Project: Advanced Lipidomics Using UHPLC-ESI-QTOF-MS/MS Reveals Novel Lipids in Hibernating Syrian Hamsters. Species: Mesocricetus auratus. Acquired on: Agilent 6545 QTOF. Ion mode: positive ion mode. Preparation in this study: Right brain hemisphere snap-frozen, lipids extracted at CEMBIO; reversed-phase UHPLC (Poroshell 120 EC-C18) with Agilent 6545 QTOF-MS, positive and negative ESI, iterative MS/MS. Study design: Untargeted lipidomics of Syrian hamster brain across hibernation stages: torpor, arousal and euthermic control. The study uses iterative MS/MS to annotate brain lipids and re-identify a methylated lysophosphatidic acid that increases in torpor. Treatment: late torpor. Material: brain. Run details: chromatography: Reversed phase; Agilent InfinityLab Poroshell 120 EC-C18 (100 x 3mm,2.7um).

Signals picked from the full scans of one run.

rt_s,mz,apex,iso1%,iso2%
697,892.651,3.1e3,-,-
697,806.632,3.0e3,-,-
697,555.534,2.0e3,-,-
697,872.538,2.0e3,-,-
697,838.710,1.3e3,-,-
697,449.395,1.2e3,-,-
697,421.361,1.0e3,-,-
697,601.521,8.7e2,-,-
698,443.305,5.2e3,-,-
698,540.447,3.5e3,-,-
698,636.558,2.7e3,-,-
698,738.540,2.6e3,-,-
698,641.511,2.5e3,56,-
698,641.545,1.8e3,-,-
698,445.381,1.5e3,-,-
698,450.341,1.4e3,-,-
699,844.696,5.4e3,55,-
699,768.635,5.2e3,-,-
699,568.565,4.9e3,-,-
699,423.336,4.6e3,-,-
699,769.634,4.3e3,-,-
699,798.538,4.2e3,-,-
699,429.289,4.1e3,26,-
699,457.321,3.7e3,-,-
699,922.699,2.6e3,-,-
699,437.352,2.6e3,-,-
699,822.539,2.5e3,-,-
699,590.548,2.1e3,-,-
699,898.551,1.9e3,-,-
699,333.335,1.5e3,-,-
699,824.518,1.1e3,-,-
699,596.584,9.8e2,-,-
700,371.317,4.9e3,-,-
700,850.617,4.7e3,64,-
700,527.435,2.1e3,-,-
700,435.379,1.6e3,-,-
700,389.397,1.0e3,-,-
700,279.158,9.2e2,-,-
700,695.637,8.6e2,-,-
701,449.338,4.1e3,-,-
701,702.650,4.0e3,46,-
701,149.023,3.4e3,-,-
701,581.553,3.4e3,-,-
701,888.569,2.5e3,55,-
701,380.337,2.2e3,-,-
701,786.539,1.9e3,-,-
701,513.419,1.6e3,-,-
701,725.604,1.4e3,-,-
701,713.567,1.2e3,-,-
701,128.954,1.0e3,-,-
701,681.615,1.0e3,-,-
702,599.536,2.5e3,-,-
702,419.315,2.3e3,-,-
702,563.466,2.0e3,-,-
702,377.330,1.7e3,-,-
702,396.309,1.5e3,-,-
702,632.587,1.4e3,-,-
702,350.327,1.4e3,-,-
702,603.505,1.3e3,-,-
702,884.534,1.1e3,-,-
702,639.567,1.0e3,-,-
702,725.638,9.7e2,-,-
702,684.566,9.6e2,-,-
702,238.093,8.9e2,-,-
703,805.678,4.5e3,-,-
703,627.492,4.2e3,-,-
703,791.601,4.2e3,70,-
703,580.567,3.7e3,-,-
703,628.498,3.1e3,45,-
703,385.379,2.5e3,-,-
703,562.557,2.2e3,-,-
703,862.636,2.0e3,-,-
703,898.700,1.9e3,59,-
703,425.366,1.4e3,-,-
703,401.348,1.4e3,-,-
703,637.561,1.3e3,-,-
703,363.310,1.0e3,-,-
703,687.558,1.0e3,-,-
704,452.394,4.6e3,30,-
704,468.389,4.4e3,-,-
704,241.003,4.0e3,-,-
704,881.564,4.0e3,-,-
704,369.384,3.6e3,-,-
704,340.393,2.3e3,-,-
704,658.510,2.1e3,-,-
704,213.009,2.1e3,-,-
704,648.557,1.9e3,-,-
704,477.369,1.8e3,-,-
704,586.462,1.7e3,-,-
704,568.550,1.6e3,-,-
704,151.096,1.6e3,-,-
704,506.390,1.6e3,-,-
704,585.478,1.5e3,-,-
704,613.513,1.2e3,-,-
704,427.388,1.1e3,-,-
704,456.285,1.1e3,-,-
704,870.624,1.0e3,-,-
704,358.367,1.0e3,-,-
704,558.438,9.3e2,-,-
705,647.500,5.5e3,-,-
